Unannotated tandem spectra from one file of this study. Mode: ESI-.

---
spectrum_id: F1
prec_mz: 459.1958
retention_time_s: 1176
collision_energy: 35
mz_values: [175.043, 176.046, 193.055, 239.153, 281.132, 282.135, 283.056, 283.089, 283.147, 283.183, 283.220, 284.151, 336.231, 344.070]
intensity_values: [1.00, 0.04, 0.08, 0.02, 0.02, 0.04, 0.18, 0.03, 0.38, 0.04, 0.06, 0.04, 0.02, 0.02]

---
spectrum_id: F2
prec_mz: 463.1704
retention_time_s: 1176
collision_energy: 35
mz_values: [175.044, 193.055, 227.960, 251.066, 259.983, 287.122, 287.179, 287.216, 288.125, 290.054, 305.132, 347.076, 348.065, 349.073, 361.074, 390.079, 395.174, 405.068, 425.223, 426.227, 445.157, 445.192]
intensity_values: [0.48, 0.05, 0.02, 0.03, 0.04, 1.00, 0.10, 0.11, 0.08, 0.07, 0.03, 0.03, 0.75, 0.04, 0.24, 0.04, 0.03, 0.12, 0.18, 0.09, 0.06, 0.09]

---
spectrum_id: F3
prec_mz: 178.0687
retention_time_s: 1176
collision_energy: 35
mz_values: [134.085, 135.121]
intensity_values: [1.00, 0.11]

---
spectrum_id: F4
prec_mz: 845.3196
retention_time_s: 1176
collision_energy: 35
mz_values: [257.097, 411.161, 433.145, 434.149]
intensity_values: [0.10, 0.12, 1.00, 0.15]

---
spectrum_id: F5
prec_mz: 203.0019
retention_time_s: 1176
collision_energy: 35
mz_values: [79.949, 80.931, 123.020]
intensity_values: [0.06, 0.04, 1.00]

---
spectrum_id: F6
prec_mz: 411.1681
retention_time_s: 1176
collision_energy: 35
mz_values: [113.035, 131.047, 133.027, 157.029, 175.041, 176.045, 191.126, 192.130, 193.054, 235.119, 331.150, 393.156]
intensity_values: [0.10, 0.04, 0.02, 0.02, 1.00, 0.06, 0.25, 0.03, 0.07, 0.11, 0.02, 0.03]

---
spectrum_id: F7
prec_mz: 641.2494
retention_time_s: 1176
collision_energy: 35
mz_values: [187.007, 215.017, 243.100, 359.112, 391.137, 397.150, 404.972, 419.132, 420.135, 437.142, 464.295, 465.141, 465.186, 465.225, 466.189, 466.229, 475.172, 505.208, 543.281, 573.196, 595.205, 596.197]
intensity_values: [0.03, 0.05, 0.04, 0.02, 0.04, 0.16, 0.03, 0.42, 0.05, 0.03, 0.04, 0.06, 0.04, 1.00, 0.03, 0.20, 0.03, 0.07, 0.11, 0.09, 0.03, 0.07]

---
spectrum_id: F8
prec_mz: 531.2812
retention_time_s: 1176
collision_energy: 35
mz_values: [175.024, 187.006, 343.139, 355.082, 355.212, 355.249, 356.117, 389.769, 411.202, 413.253, 442.128, 452.192, 462.286, 463.289, 464.192, 464.300, 474.174, 486.111, 495.128, 513.009, 513.270, 514.272]
intensity_values: [0.05, 0.05, 0.05, 0.05, 0.14, 0.08, 0.64, 0.04, 0.15, 0.05, 0.07, 0.08, 0.05, 0.06, 0.06, 0.06, 0.05, 0.05, 0.20, 0.06, 1.00, 0.19]

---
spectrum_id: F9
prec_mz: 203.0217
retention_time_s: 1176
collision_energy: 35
mz_values: [79.955, 80.907, 123.031]
intensity_values: [0.06, 0.05, 1.00]

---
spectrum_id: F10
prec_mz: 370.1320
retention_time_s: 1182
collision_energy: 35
mz_values: [168.167, 290.138, 291.004, 291.071]
intensity_values: [0.03, 1.00, 0.04, 0.04]

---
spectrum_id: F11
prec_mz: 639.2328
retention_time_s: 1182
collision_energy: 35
mz_values: [187.006, 398.153, 462.189, 462.285, 463.195, 463.289, 464.300, 495.223, 517.205, 518.208, 519.209, 525.260, 531.024, 541.264, 542.268, 559.121, 561.161, 594.179, 603.151, 620.308, 621.162, 621.319]
intensity_values: [0.26, 0.21, 0.07, 1.00, 0.08, 0.36, 0.30, 0.07, 0.14, 0.08, 0.16, 0.07, 0.06, 1.00, 0.18, 0.16, 0.07, 0.21, 0.15, 0.16, 0.24, 0.12]

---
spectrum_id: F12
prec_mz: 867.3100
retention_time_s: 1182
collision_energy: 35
mz_values: [257.104, 411.168, 412.172, 433.152, 434.155, 455.137, 515.215, 516.216, 609.201, 631.184, 691.260, 692.264]
intensity_values: [0.05, 1.00, 0.14, 0.41, 0.08, 0.05, 0.04, 0.03, 0.02, 0.06, 0.27, 0.07]

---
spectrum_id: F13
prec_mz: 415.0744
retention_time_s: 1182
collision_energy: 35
mz_values: [335.109, 336.114]
intensity_values: [1.00, 0.13]

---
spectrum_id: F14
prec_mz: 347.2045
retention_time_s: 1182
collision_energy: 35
mz_values: [113.036, 116.023, 129.033, 153.144, 155.123, 157.030, 158.033, 171.156, 175.042, 213.170, 255.148, 271.181, 272.185, 287.178, 288.181, 290.053, 291.084, 303.190, 304.193, 321.096, 329.192, 330.194]
intensity_values: [0.95, 0.08, 0.31, 0.05, 0.09, 1.00, 0.04, 0.34, 0.23, 0.05, 0.05, 0.79, 0.06, 0.63, 0.05, 0.09, 0.05, 0.54, 0.09, 0.04, 0.95, 0.07]

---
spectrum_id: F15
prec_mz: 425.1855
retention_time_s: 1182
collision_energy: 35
mz_values: [113.035, 131.047, 175.041, 176.044, 193.053, 194.057, 205.143, 248.162, 249.011, 249.030, 249.046, 249.101, 249.137, 249.173, 250.140, 263.154, 340.082, 345.091, 345.131, 345.167, 381.076, 407.209]
intensity_values: [0.21, 0.03, 1.00, 0.04, 0.65, 0.04, 0.12, 0.02, 0.02, 0.03, 0.04, 0.14, 0.79, 0.03, 0.11, 0.07, 0.03, 0.02, 0.04, 0.03, 0.04, 0.09]

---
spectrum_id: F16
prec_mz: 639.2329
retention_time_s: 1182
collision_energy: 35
mz_values: [187.006, 462.285, 463.157, 463.190, 463.289, 464.300, 495.223, 509.239, 517.205, 518.208, 519.208, 526.256, 541.265, 542.268, 561.162, 576.318, 594.178, 594.328, 603.153, 620.309, 621.161, 622.167]
intensity_values: [0.10, 0.91, 0.03, 0.03, 0.32, 0.27, 0.07, 0.04, 0.09, 0.08, 0.09, 0.13, 1.00, 0.19, 0.03, 0.06, 0.31, 0.03, 0.03, 0.13, 0.11, 0.04]

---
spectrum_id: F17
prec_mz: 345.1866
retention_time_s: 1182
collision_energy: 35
mz_values: [113.033, 129.030, 151.125, 157.027, 175.040, 193.052, 199.151, 209.173, 227.149, 243.145, 244.149, 257.152, 265.095, 265.132, 285.160, 301.103, 309.162, 313.136, 315.173, 319.115, 327.174, 328.177]
intensity_values: [0.42, 0.10, 0.07, 0.21, 0.14, 0.10, 0.10, 0.07, 0.09, 1.00, 0.09, 0.08, 0.08, 0.14, 0.13, 0.24, 0.10, 0.22, 0.07, 0.12, 0.83, 0.09]

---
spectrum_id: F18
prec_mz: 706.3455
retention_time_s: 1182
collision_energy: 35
mz_values: [309.132, 397.150, 398.153, 437.181, 438.184, 461.144, 462.146, 462.177, 496.067, 517.205, 518.208, 540.245, 638.085]
intensity_values: [0.02, 1.00, 0.14, 0.22, 0.03, 0.09, 0.07, 0.05, 0.03, 0.06, 0.11, 0.04, 0.03]

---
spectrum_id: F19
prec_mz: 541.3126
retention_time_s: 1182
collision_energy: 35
mz_values: [175.038, 193.050, 275.224, 317.239, 335.251, 365.064, 365.228, 365.264, 423.275, 431.281, 449.293, 473.202, 481.285, 496.111, 511.232, 523.300, 524.303]
intensity_values: [0.03, 0.36, 0.03, 0.03, 0.06, 0.02, 0.05, 0.04, 0.11, 0.05, 0.06, 0.02, 0.10, 0.02, 0.02, 1.00, 0.21]

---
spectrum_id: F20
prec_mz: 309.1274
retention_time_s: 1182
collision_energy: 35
mz_values: [85.037, 95.023, 99.018, 103.013, 113.035, 114.038, 124.019, 169.030, 175.041, 177.145, 191.126, 221.139, 229.072, 233.104, 247.157, 265.170, 283.069, 291.115, 291.151, 291.188]
intensity_values: [0.08, 0.13, 0.03, 0.03, 1.00, 0.03, 0.03, 0.06, 0.41, 0.02, 0.10, 0.03, 0.02, 0.08, 0.03, 0.05, 0.11, 0.05, 0.05, 0.03]

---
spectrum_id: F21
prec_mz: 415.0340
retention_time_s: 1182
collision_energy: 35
mz_values: [253.002, 335.077, 336.080, 347.171]
intensity_values: [0.02, 1.00, 0.15, 0.02]

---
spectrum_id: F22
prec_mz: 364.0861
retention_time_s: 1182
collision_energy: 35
mz_values: [267.090, 269.105, 282.113, 283.116, 284.129, 285.132, 333.207, 349.062]
intensity_values: [0.02, 0.04, 0.30, 0.04, 1.00, 0.14, 0.02, 0.13]

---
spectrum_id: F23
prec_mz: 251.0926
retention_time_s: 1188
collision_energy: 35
mz_values: [189.086, 207.070, 208.038, 208.064]
intensity_values: [0.28, 1.00, 0.03, 0.03]

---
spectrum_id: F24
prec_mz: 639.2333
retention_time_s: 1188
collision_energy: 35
mz_values: [462.286, 463.289, 464.301, 541.265, 542.268, 565.301, 578.333, 594.178, 622.323]
intensity_values: [0.10, 0.04, 1.00, 0.16, 0.03, 0.04, 0.05, 0.07, 0.11]

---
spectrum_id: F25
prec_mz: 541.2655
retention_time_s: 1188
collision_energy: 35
mz_values: [318.216, 335.222, 336.226, 337.230, 378.236, 424.242, 425.245, 449.254, 450.257, 451.260, 482.247, 483.250, 494.247, 495.250, 506.247, 511.254, 512.258, 513.260, 514.263, 524.258, 525.260, 526.264]
intensity_values: [0.03, 0.09, 0.17, 0.05, 0.03, 0.07, 0.05, 0.03, 0.17, 0.07, 0.24, 0.13, 0.11, 0.06, 0.03, 0.03, 0.63, 0.36, 0.04, 1.00, 0.58, 0.06]

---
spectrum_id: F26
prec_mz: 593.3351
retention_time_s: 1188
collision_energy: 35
mz_values: [549.306, 550.283]
intensity_values: [1.00, 0.28]

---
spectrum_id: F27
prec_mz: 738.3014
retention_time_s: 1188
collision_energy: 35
mz_values: [439.160, 453.175, 503.224, 521.236, 533.236, 538.265, 541.264, 545.237, 563.246, 580.265, 581.268, 582.256, 624.256, 625.259, 625.323, 640.333, 641.336, 654.347, 693.197, 693.245, 719.361, 720.372]
intensity_values: [0.51, 0.08, 0.20, 0.08, 0.33, 0.16, 0.29, 0.08, 0.19, 0.07, 0.08, 0.07, 0.15, 0.08, 0.08, 1.00, 0.22, 0.11, 0.27, 0.50, 0.10, 0.45]

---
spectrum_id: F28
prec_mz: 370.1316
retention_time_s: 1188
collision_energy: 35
mz_values: [168.119, 290.167, 291.171]
intensity_values: [0.04, 1.00, 0.11]

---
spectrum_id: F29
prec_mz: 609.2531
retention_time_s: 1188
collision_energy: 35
mz_values: [541.265, 542.268, 563.246, 564.250]
intensity_values: [0.12, 0.03, 1.00, 0.21]

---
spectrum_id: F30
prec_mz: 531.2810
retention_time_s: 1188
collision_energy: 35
mz_values: [175.024, 294.974, 355.048, 355.211, 355.249, 356.117, 411.130, 411.202, 413.254, 433.111, 463.179, 513.269, 514.273]
intensity_values: [0.02, 0.03, 0.02, 0.03, 0.05, 0.16, 0.03, 0.03, 0.06, 0.02, 0.17, 1.00, 0.17]
